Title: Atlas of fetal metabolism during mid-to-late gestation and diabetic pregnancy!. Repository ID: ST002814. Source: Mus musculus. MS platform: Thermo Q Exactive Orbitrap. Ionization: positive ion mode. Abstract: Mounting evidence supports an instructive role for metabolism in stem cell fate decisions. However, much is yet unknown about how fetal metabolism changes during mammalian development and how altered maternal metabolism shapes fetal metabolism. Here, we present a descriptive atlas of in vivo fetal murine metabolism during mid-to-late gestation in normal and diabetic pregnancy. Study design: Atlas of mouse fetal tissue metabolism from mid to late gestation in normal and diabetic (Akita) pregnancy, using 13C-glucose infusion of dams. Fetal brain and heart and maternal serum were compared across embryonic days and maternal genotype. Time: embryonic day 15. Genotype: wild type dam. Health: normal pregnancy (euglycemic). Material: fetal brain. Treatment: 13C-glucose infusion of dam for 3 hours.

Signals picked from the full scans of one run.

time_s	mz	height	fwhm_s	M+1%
537	499.8930	1.3e4	19	-
541	212.1294	2.0e5	88	-
541	459.9005	9.5e4	16	-
541	205.0812	8.1e4	19	-
541	389.1301	7.6e4	22	-
541	261.9842	5.3e4	22	-
541	402.0543	5.1e4	19	-
541	184.0089	4.5e4	25	-
541	266.0859	4.5e4	19	-
541	784.1551	3.0e4	25	-
541	306.0918	2.7e4	38	-
541	457.9238	2.6e4	19	-
541	168.0684	2.5e4	127	-
541	359.9602	2.2e4	16	-
541	481.8824	2.1e4	16	-
541	337.1143	2.1e4	25	-
541	443.9409	2.1e4	13	-
541	284.1326	1.8e4	22	-
541	279.0658	1.3e4	19	-
541	214.1244	9.3e3	54	-
544	150.0667	1.7e5	47	-
544	588.0843	8.5e4	16	-
544	309.0934	5.4e4	67	21
544	98.9843	5.3e4	16	-
544	88.1124	4.8e4	25	-
544	112.0505	3.9e4	25	-
544	265.1382	3.4e4	13	-
544	181.0701	3.3e4	13	-
544	346.0395	2.7e4	22	-
544	152.0734	2.6e4	38	-
544	193.1329	2.5e4	108	-
544	171.1373	2.1e4	89	-
544	686.0596	2.0e4	13	-
544	120.9659	1.8e4	35	-
544	249.0455	1.6e4	16	-
544	193.0806	1.3e4	22	-
544	210.0604	1.2e4	38	-
544	349.0723	1.1e4	25	-
544	321.1277	1.1e4	16	-
547	212.1048	1.5e5	131	-
547	212.1756	1.4e5	38	-
547	219.0257	1.4e5	19	-
547	243.0254	8.1e4	25	20
547	198.0757	7.7e4	19	-
547	256.9268	5.4e4	28	-
547	262.0911	5.4e4	29	-
547	293.1441	5.1e4	19	-
547	414.8825	4.7e4	22	-
547	336.8926	4.7e4	22	-
547	416.8587	4.3e4	19	-
547	469.0478	4.2e4	16	-
547	212.1109	4.1e4	111	-
547	279.6850	4.0e4	19	-
547	333.0849	3.9e4	80	-
547	353.9190	3.9e4	22	-
547	433.8851	3.7e4	22	-
547	545.0426	3.5e4	13	-
547	562.1520	3.4e4	16	-
547	132.1016	3.2e4	134	-
547	438.8405	3.0e4	19	-
547	304.0585	3.0e4	16	-
547	152.0702	2.7e4	22	-
547	618.1969	2.6e4	41	-
547	116.0107	2.4e4	13	-
547	706.2240	2.3e4	38	-
547	248.0390	2.1e4	16	-
547	136.0511	2.0e4	22	-
547	332.0524	1.9e4	28	-
547	496.9689	1.8e4	13	-
547	184.0400	1.8e4	31	-
547	198.1118	1.8e4	96	-
547	287.0320	1.5e4	16	-
547	198.1714	1.5e4	13	-
547	301.0694	1.5e4	13	-
547	224.1274	1.3e4	181	-
547	436.8770	1.1e4	13	-
550	212.0129	1.9e5	25	-
550	212.0859	1.8e5	131	-
550	212.1780	1.2e5	28	-
550	266.0494	7.0e4	19	-
550	283.0178	5.8e4	25	-
550	228.1222	5.4e4	67	-
550	288.0314	5.2e4	19	-
550	283.0761	2.9e4	25	-
550	617.8208	2.9e4	57	80
550	156.0248	2.4e4	22	-
550	398.9922	2.0e4	22	-
550	198.0243	1.8e4	25	-
550	512.9460	1.6e4	16	-
550	430.8600	1.6e4	19	-
550	273.9531	1.5e4	22	-
550	276.0725	1.5e4	28	-
550	213.1316	1.5e4	118	-
550	484.1142	1.3e4	16	-
550	285.0920	1.2e4	19	-
550	277.1981	1.1e4	87	-
550	301.0155	9.9e3	22	-
550	109.0760	9.1e3	25	-
553	204.0609	2.1e5	19	-
553	247.1027	9.9e4	19	-
553	273.0358	7.6e4	22	27
553	282.0994	5.5e4	31	-
553	313.0280	3.9e4	16	-
553	184.0825	3.8e4	38	-
553	278.9087	3.8e4	25	-
553	358.8745	3.5e4	22	-
553	308.0733	3.4e4	19	-
553	219.0046	3.3e4	16	-
553	188.0312	2.6e4	16	-
553	237.0150	2.5e4	16	-
553	213.0471	2.4e4	16	-
553	203.1131	2.1e4	13	-
553	380.1106	2.1e4	13	-
553	189.1226	2.1e4	41	-
553	276.0460	2.1e4	16	-
553	262.0395	2.0e4	16	-
553	213.0639	1.5e4	115	-
553	436.8643	1.4e4	19	-
553	478.8331	1.3e4	13	-
556	171.0047	7.2e4	19	-
556	126.1024	5.5e4	31	-
556	227.2219	5.0e4	38	-
556	195.0873	4.2e4	134	-
556	618.0716	3.9e4	51	-
556	240.9243	3.8e4	28	-
556	257.1482	3.8e4	131	-
556	219.0969	3.5e4	19	-
556	291.0463	3.3e4	22	-
556	142.0858	2.9e4	331	-
556	347.1658	2.8e4	22	-
556	174.0149	2.8e4	16	-
556	321.0568	2.3e4	19	-
556	338.9004	2.3e4	19	-
556	192.9868	2.1e4	13	-
556	193.9875	1.9e4	38	-
556	408.1055	1.9e4	13	-
556	218.1237	1.3e4	16	-
560	231.0103	2.1e5	19	-
560	338.0136	7.2e4	16	-
560	144.9817	6.8e4	164	-
560	176.9609	4.9e4	38	-
560	246.9842	4.4e4	22	-
560	146.9799	3.8e4	121	-
560	303.0462	3.4e4	28	-
560	294.1390	3.4e4	16	-
560	122.0810	2.9e4	248	-
560	198.9428	2.1e4	22	-
560	554.0762	1.9e4	13	-
560	346.1231	1.9e4	19	-
560	164.0911	1.4e4	90	-
560	264.1583	1.1e4	35	-
560	173.1166	1.1e4	32	-
560	151.0862	9.9e3	19	-
563	316.0319	1.7e5	19	-
563	292.1320	1.4e5	19	-
563	293.1354	9.4e4	16	-
563	589.0420	6.7e4	16	43
563	428.0777	3.8e4	16	-
563	298.0214	3.7e4	19	-
563	595.0624	3.1e4	16	-
563	665.0366	3.1e4	16	51
563	502.9843	3.0e4	22	-
563	319.1598	2.9e4	16	-
563	592.0521	2.4e4	12	-
563	591.0483	2.3e4	16	-
563	205.1177	1.9e4	25	-
563	184.0558	1.7e4	25	-
563	186.1231	1.3e4	41	-
563	174.1273	1.0e4	16	-
566	587.0965	2.1e5	19	51
566	586.0931	2.1e5	19	-
566	427.0935	1.5e5	19	13
566	256.1644	1.2e5	602	-
566	589.1033	7.7e4	19	-
566	296.0600	3.3e4	16	-
566	366.0949	3.1e4	12	-
566	365.1287	2.2e4	16	-
566	567.0600	1.8e4	12	-
566	186.1483	1.4e4	54	-
566	161.1279	1.0e4	38	-
569	218.9834	2.5e4	80	-
569	246.1327	2.3e4	131	-
569	365.2053	1.8e4	214	-
569	408.0173	1.1e4	16	-
569	167.1062	1.0e4	22	-
572	205.1541	1.2e5	25	10
572	260.0520	6.7e4	19	-
572	386.0456	4.4e4	25	-
572	725.9229	3.3e4	25	-
572	538.0814	3.1e4	16	-
572	649.0196	2.5e4	25	-
572	318.1759	2.4e4	22	-
572	369.0807	2.3e4	13	-
572	244.1170	1.9e4	115	-
572	327.5954	1.5e4	12	-
572	226.1066	1.2e4	80	-
572	145.1331	1.2e4	19	-
572	202.1435	1.2e4	25	-
572	270.1800	1.1e4	41	-
572	229.1537	1.1e4	35	-
572	384.2192	1.1e4	48	-
572	318.1535	9.3e3	38	-
575	525.0276	2.2e5	22	12
575	212.0838	1.8e5	131	-
575	139.0174	1.4e5	51	-
575	212.1783	1.3e5	19	-
575	178.0534	1.3e5	16	-
575	212.1029	9.7e4	130	-
575	136.0614	8.5e4	181	-
575	179.0568	8.3e4	16	-
575	621.1915	7.7e4	45	-
575	546.9970	7.7e4	22	25
575	627.9460	7.2e4	28	26
575	621.5670	6.1e4	48	-
575	212.1079	5.9e4	124	-
575	152.0559	5.0e4	19	-
575	212.1371	4.8e4	32	-
575	710.3615	4.7e4	45	-
575	513.0175	4.6e4	22	-
575	180.0439	4.4e4	45	-
575	426.9895	4.4e4	29	-
575	425.0440	3.6e4	19	-
575	605.9771	3.2e4	25	-
575	180.0600	2.9e4	16	-
575	596.0594	2.7e4	48	-
575	367.0738	2.6e4	16	-
575	912.0022	2.5e4	16	-
575	427.0512	2.5e4	13	-
575	214.9702	2.4e4	51	-
575	426.0475	2.3e4	22	-
575	827.9192	2.3e4	49	-
575	596.1844	2.3e4	32	-
575	136.0511	2.2e4	16	-
575	438.1158	2.1e4	13	-
575	97.0279	1.9e4	22	-
575	257.1679	1.8e4	171	-
575	368.0770	1.5e4	13	-
575	280.1127	1.4e4	13	-
575	394.1877	1.4e4	57	-
575	719.0874	1.4e4	22	-
575	143.1062	1.2e4	29	-
575	157.0280	1.1e4	38	-
575	114.0549	1.1e4	41	-
575	218.1379	1.1e4	80	-
575	117.1021	9.4e3	19	-
578	621.3165	9.3e4	48	-
578	319.1122	9.0e4	16	-
578	225.0151	6.1e4	19	-
578	551.9502	4.0e4	29	23
578	212.0777	3.8e4	83	-
578	750.0664	3.1e4	19	-
578	586.9738	3.0e4	25	-
578	681.0667	2.4e4	35	-
578	338.0403	2.0e4	16	-
578	567.9673	1.9e4	25	-
578	199.0320	1.4e4	19	-
578	330.2012	1.0e4	25	-
582	261.0360	1.5e5	19	15
582	710.0752	8.9e4	52	-
582	621.4421	8.7e4	45	-
582	212.1147	6.6e4	35	-
582	212.0715	5.4e4	54	-
582	283.0177	4.7e4	22	-
582	709.6458	3.2e4	45	-
582	462.1923	3.1e4	19	-
582	621.8175	2.9e4	32	-
582	284.0824	2.6e4	19	-
582	484.2745	2.3e4	19	-
582	710.5042	2.3e4	65	-
582	281.0726	2.2e4	13	-
582	595.9334	2.1e4	38	-
582	284.0424	1.2e4	16	-
582	559.1559	9.6e3	19	-
582	284.1955	9.5e3	38	-
585	277.1019	1.7e5	16	16
585	212.0139	1.7e5	22	-
585	709.9321	9.3e4	55	-
585	529.9851	7.8e4	32	-
585	744.0797	6.7e4	19	25
585	710.2183	5.5e4	52	-
585	262.1384	3.2e4	26	-
585	342.2006	2.9e4	122	-
585	145.0967	2.7e4	42	-
585	372.5432	2.4e4	16	-
585	681.3528	1.8e4	51	-
585	649.9284	1.7e4	26	-
585	107.0703	1.2e4	67	-
585	299.3045	1.2e4	119	-
585	747.9058	1.1e4	19	-
585	647.9330	1.1e4	22	-
588	304.1603	1.4e5	23	15
588	290.1446	8.2e4	23	-
588	265.0549	6.6e4	29	-
588	228.1950	6.3e4	560	17
588	221.1485	4.9e4	32	-
588	160.0963	3.5e4	408	-
588	386.2303	2.4e4	23	-
588	409.0657	2.1e4	16	-
588	201.1117	9.6e3	197	-
591	212.0109	1.7e5	48	-
591	276.1543	1.2e5	26	12
591	488.1621	1.0e5	16	-
591	133.1243	8.8e4	26	-
591	142.9476	6.0e4	26	-
591	424.1543	5.4e4	16	-
591	305.0824	4.4e4	13	-
591	812.0901	3.2e4	13	-
591	655.1674	3.0e4	20	-
591	305.0732	1.9e4	13	-
591	240.9243	1.5e4	13	-
591	288.9775	1.2e4	26	-
594	475.2015	2.0e5	23	21
594	336.1386	1.7e5	16	13
594	609.1862	1.1e5	13	29
594	516.1837	9.6e4	16	-
594	350.1542	8.9e4	20	-
594	287.0862	8.1e4	20	-
594	647.1420	6.1e4	13	-
594	70.1293	5.0e4	13	-
594	621.6930	4.7e4	36	-
594	322.1229	3.9e4	20	-
594	447.0372	3.4e4	13	-
594	547.1623	3.3e4	13	-
594	446.1151	3.3e4	13	-
594	158.0440	3.2e4	23	-
594	88.0388	2.2e4	13	-
594	394.1438	1.9e4	13	-
594	118.0520	1.0e4	36	-
598	404.0237	1.9e5	20	11
598	192.0496	7.9e4	17	-
598	340.0793	5.7e4	16	-
598	349.0611	3.4e4	17	-
598	554.1396	3.0e4	17	-
598	212.1387	2.4e4	39	-
598	186.9997	2.2e4	26	-
598	316.1605	2.0e4	106	-
598	164.9295	1.5e4	16	-
598	165.0671	1.0e4	61	-
601	366.1490	1.6e5	20	15
601	231.0367	6.5e4	16	-
601	214.0102	6.4e4	16	-
601	212.1191	3.6e4	26	24
601	290.0969	3.4e4	23	-
601	332.0362	2.9e4	13	-
601	395.0849	1.7e4	13	-
601	189.1479	1.1e4	106	-
605	250.0499	1.2e5	30	-
605	213.0936	8.9e4	55	-
605	238.0369	8.3e4	17	-
605	399.1429	7.5e4	26	-
605	147.1123	6.7e4	20	-
605	291.0812	5.3e4	17	-
605	382.1988	5.2e4	33	-
605	612.7620	4.2e4	13	-
605	313.1742	4.1e4	348	-
605	74.0969	2.8e4	33	-
605	681.2103	2.8e4	42	-
605	917.2462	2.5e4	13	-
605	754.1742	2.1e4	17	-
605	710.6473	2.0e4	32	-
605	749.0773	1.6e4	26	-
605	158.0959	1.3e4	71	-
605	256.1746	1.2e4	64	-
605	171.0531	1.2e4	45	-
605	81.0451	8.4e3	147	-
608	309.1642	1.8e5	23	17
608	669.0761	1.7e5	17	43
608	212.1266	1.6e5	42	-
608	919.2315	1.1e5	10	85
608	194.1169	1.1e5	524	-
608	212.1773	1.1e5	26	-
608	308.5871	8.8e4	13	-
608	709.7890	8.4e4	45	-
608	651.1099	6.5e4	23	32
608	930.2207	5.7e4	13	100
608	824.2434	5.5e4	17	-
608	276.1946	5.0e4	596	-
608	146.1647	4.1e4	23	-
608	484.1146	3.9e4	17	-
608	968.2190	3.7e4	13	83
608	979.2092	3.2e4	13	91
608	153.2874	3.0e4	17	-
608	828.2536	2.9e4	52	-
608	237.1951	2.8e4	623	-
608	176.0911	2.7e4	99	-
608	621.0656	2.6e4	52	-
608	320.1076	2.5e4	29	-
608	632.1301	2.3e4	13	-
608	969.7196	2.0e4	13	-
608	84.0442	1.9e4	26	-
608	439.2089	1.6e4	29	-
608	691.1327	1.6e4	13	-
608	571.5646	1.4e4	20	-
608	279.1003	1.2e4	185	-
608	167.1061	1.0e4	116	-
608	253.1791	9.5e3	33	-
611	613.1765	1.3e5	20	-
611	537.0968	1.2e5	16	45
611	590.0869	5.9e4	19	-
611	104.0782	4.7e4	13	-
